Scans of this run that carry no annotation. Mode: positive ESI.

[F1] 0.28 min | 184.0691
mz,intensity
91.062,999
119.056,588
136.082,461
104.113,452
95.055,314
123.050,309
107.056,191
174.991,171
105.052,127
156.982,123
138.971,108
163.000,97
118.071,94
96.058,84
147.050,78
176.987,78
184.070,63
148.965,60
163.999,60
137.084,58
70.073,57
131.026,55
136.047,55
103.061,51
135.074,48
84.088,46
92.065,44
98.985,44

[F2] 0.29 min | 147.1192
mz,intensity
84.088,999
84.052,284
87.052,93
100.119,75

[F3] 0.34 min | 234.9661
mz,intensity
163.000,999
84.967,747
218.989,538
190.994,506
158.934,426
98.983,396
164.997,336
176.944,277
144.988,254
220.986,250
164.002,219
192.993,201
194.954,195
200.976,169
191.994,165
116.993,160
219.991,157
135.004,155
234.965,139
102.978,133
126.979,130
172.985,123
146.987,120
202.977,111
145.990,108
182.971,107
154.975,105
203.058,105

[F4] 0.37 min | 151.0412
mz,intensity
105.010,999
87.000,864
128.026,432
123.020,364
68.990,267
100.031,202
110.016,195
146.036,182
96.995,154
118.041,123
82.022,120
88.001,103
88.998,81
106.012,77
107.008,75
129.027,53

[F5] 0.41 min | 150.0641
mz,intensity
105.010,999
87.000,997
123.020,493
128.025,475
110.015,281
68.991,280
100.031,267
146.035,214
84.053,208
82.021,195
96.995,183
106.012,160
88.002,139
118.040,109
110.041,100
107.006,95
129.027,90
61.020,75
85.091,71
97.996,70
124.022,65
69.993,62
84.967,57
87.036,51
111.017,47
70.988,44
102.061,42

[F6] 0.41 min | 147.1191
mz,intensity
84.089,999
100.119,626
84.052,435
85.096,157
105.012,77
70.074,62
119.056,59
130.094,58
84.968,45
87.001,44
87.050,44
101.123,43

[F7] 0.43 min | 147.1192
mz,intensity
84.089,999
100.120,486
84.052,349
85.095,170
91.062,103
119.053,62
105.009,44
70.073,41

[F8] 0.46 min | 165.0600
mz,intensity
84.967,999
95.057,690
149.052,342
123.051,282
105.051,281
102.977,266
124.056,157
119.055,154
91.062,135
77.047,119
120.987,98
157.008,97
119.025,95
138.996,77
84.089,68
154.992,66
103.060,63
120.063,50
131.030,47
136.982,45
137.036,44
156.982,44
139.996,43
146.977,41

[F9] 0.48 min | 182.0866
mz,intensity
91.061,999
119.055,672
136.082,638
123.050,532
95.056,467
107.056,170
131.025,138
105.051,119
149.035,108
118.072,74
147.050,70
92.064,65
113.015,49
109.072,46
103.061,44
77.047,43
120.059,42

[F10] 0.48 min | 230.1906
mz,intensity
100.083,999
205.025,288
131.025,230
177.029,182
187.014,156
159.020,145
117.010,145
84.088,142
230.190,142
114.098,133
189.013,126
149.036,103
87.001,102
105.010,101
99.000,98
135.018,95
86.103,93
207.021,84
228.144,77
206.026,68
169.009,67
130.094,65
123.021,64
196.067,60
68.989,59
116.077,57
161.019,54
171.154,53

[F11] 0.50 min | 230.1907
mz,intensity
100.083,999
86.104,157
84.089,153
205.023,141
105.011,135
114.099,131
187.014,128
117.010,118
149.035,109
113.016,101
230.190,96
70.073,95
99.000,93
87.001,85
84.053,85
171.154,76
131.024,76
112.057,73
125.077,73
169.006,73
130.094,71
196.067,70
84.967,69
174.994,66
206.025,66
135.021,62
97.036,61
110.079,60

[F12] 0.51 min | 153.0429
mz,intensity
87.000,999
105.010,774
123.020,484
128.026,473
107.008,310
88.998,258
110.014,254
100.031,249
110.042,234
106.010,215
96.995,205
146.037,196
88.001,173
68.991,153
82.020,151
133.058,143
130.023,127
104.055,122
125.020,117
118.043,104
98.992,99
120.038,99
101.030,93
129.028,93
119.043,91
111.016,85
105.063,83
70.987,82

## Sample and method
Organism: Mus musculus
Mass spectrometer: impact
Material: feces
Latitude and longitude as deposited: 32.84 N, 117.26 W
Health: Chagas disease (infected)
Time: day 49 post-infection
Extract: 50% methanol
Method: LC-MS C18 positive ESI, maXis Impact
Infection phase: post
Treatment: Trypanosoma cruzi infection (CL+Luc)
Keywords: Chagas, fecal, Trypanosoma cruzi
